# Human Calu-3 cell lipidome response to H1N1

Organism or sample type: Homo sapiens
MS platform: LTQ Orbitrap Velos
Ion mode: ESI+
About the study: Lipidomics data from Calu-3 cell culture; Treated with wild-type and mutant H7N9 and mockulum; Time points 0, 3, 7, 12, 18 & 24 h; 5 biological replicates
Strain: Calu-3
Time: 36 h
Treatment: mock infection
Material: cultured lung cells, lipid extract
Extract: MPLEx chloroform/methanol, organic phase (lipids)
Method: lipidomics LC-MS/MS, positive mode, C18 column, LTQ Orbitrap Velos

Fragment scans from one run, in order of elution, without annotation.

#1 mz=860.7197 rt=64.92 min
over 40% | 817.676
10 to 40% | 184.079, 379.306, 476.399, 575.540, 667.792, 719.620, 773.347, 798.812, 801.715, 824.904, 842.693, 851.238
up to 10% | 337.368, 462.255, 474.529, 478.256, 491.463, 495.423, 524.543, 546.394, 552.608, 576.464, 578.579, 595.589, 618.934, 664.754, 669.898, 675.691, 694.530, 725.033, 741.717, 789.296, 799.751, 843.298, 844.575

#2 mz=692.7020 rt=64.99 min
over 40% | 184.009
10 to 40% | 674.672, 692.698
up to 10% | 327.230, 380.452, 404.297, 435.337, 437.294, 505.345, 506.755, 617.601, 619.431, 631.285, 633.817, 646.942, 662.244, 664.273, 675.684, 676.569

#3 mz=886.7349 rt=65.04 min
over 40% | 184.046, 608.370, 648.867, 827.565, 830.730, 861.644, 867.879, 868.850
10 to 40% | 264.107, 370.024, 379.384, 508.348, 530.378, 561.703, 587.355, 604.337, 851.056, 862.396, 866.127, 869.771
up to 10% | 434.688, 760.469, 817.497

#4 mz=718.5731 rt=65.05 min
over 40% | 183.983
up to 10% | 478.369, 577.634, 643.811, 699.711, 700.879, 709.300

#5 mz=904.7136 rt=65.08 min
over 40% | 184.024
10 to 40% | 623.718
up to 10% | 285.267, 460.148, 465.472, 540.481, 592.563, 594.175, 598.187, 631.634, 649.709, 677.689, 763.780, 822.875, 845.829, 846.944, 861.775, 868.460, 886.967

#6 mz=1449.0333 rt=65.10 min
over 40% | 573.581, 600.521, 602.627, 821.793, 848.687, 850.364, 874.553, 875.522, 876.663
10 to 40% | 574.693, 601.612, 832.513, 847.505, 849.369, 855.480, 870.578, 873.484, 900.508, 1146.398, 1189.062, 1250.126, 1273.161, 1342.837, 1352.074, 1417.052
up to 10% | 772.782, 838.742, 851.152, 956.171, 1021.059, 1136.535, 1138.611, 1263.677, 1275.463

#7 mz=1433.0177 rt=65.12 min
over 40% | 1375.091
10 to 40% | 767.858, 832.459, 1257.333, 1415.265, 1421.555
up to 10% | 377.439, 412.773, 438.206, 612.224, 755.294, 853.543, 996.408, 1099.478, 1258.464, 1262.439, 1296.206

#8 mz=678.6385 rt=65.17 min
over 40% | 660.770
10 to 40% | 661.544
up to 10% | 184.180, 284.346, 294.344, 311.206, 312.373, 409.139, 478.523, 512.293, 568.645, 573.526, 605.218, 620.529, 642.787, 660.086

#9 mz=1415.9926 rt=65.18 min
over 40% | 748.890, 759.504, 807.499, 822.997, 1135.649, 1287.043, 1309.831, 1318.013, 1359.677, 1412.255
10 to 40% | 473.991, 832.305, 848.636, 1018.270, 1084.697, 1136.521, 1260.829, 1276.039, 1298.217, 1315.021, 1316.081
up to 10% | 748.177

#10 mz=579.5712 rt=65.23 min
over 40% | 265.277, 346.091, 453.219, 568.126
10 to 40% | 141.123, 179.233, 207.959, 239.238, 268.261, 281.324, 297.089, 305.256, 309.014, 322.330, 325.352, 327.353, 328.086, 346.916, 463.436, 468.440, 481.589, 483.142, 536.708, 561.058
up to 10% | 123.144, 323.173, 436.764, 562.131

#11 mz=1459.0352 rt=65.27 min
over 40% | 853.578, 858.617, 872.810, 873.914, 904.906, 1004.660, 1277.516, 1441.250, 1442.007
10 to 40% | 599.465, 603.580, 752.163, 773.529, 813.476, 824.552, 826.597, 831.492, 839.463, 849.562, 866.875, 923.427, 986.566, 991.990, 1035.072, 1075.766, 1161.999, 1255.172, 1263.309, 1265.494, 1393.987, 1401.632, 1414.794, 1416.004, 1440.336, 1450.321, 1453.505

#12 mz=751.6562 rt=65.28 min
over 40% | 184.073
10 to 40% | 185.077, 186.078, 653.492
up to 10% | 91.054, 125.000, 146.982, 187.081, 327.174, 387.289, 388.294
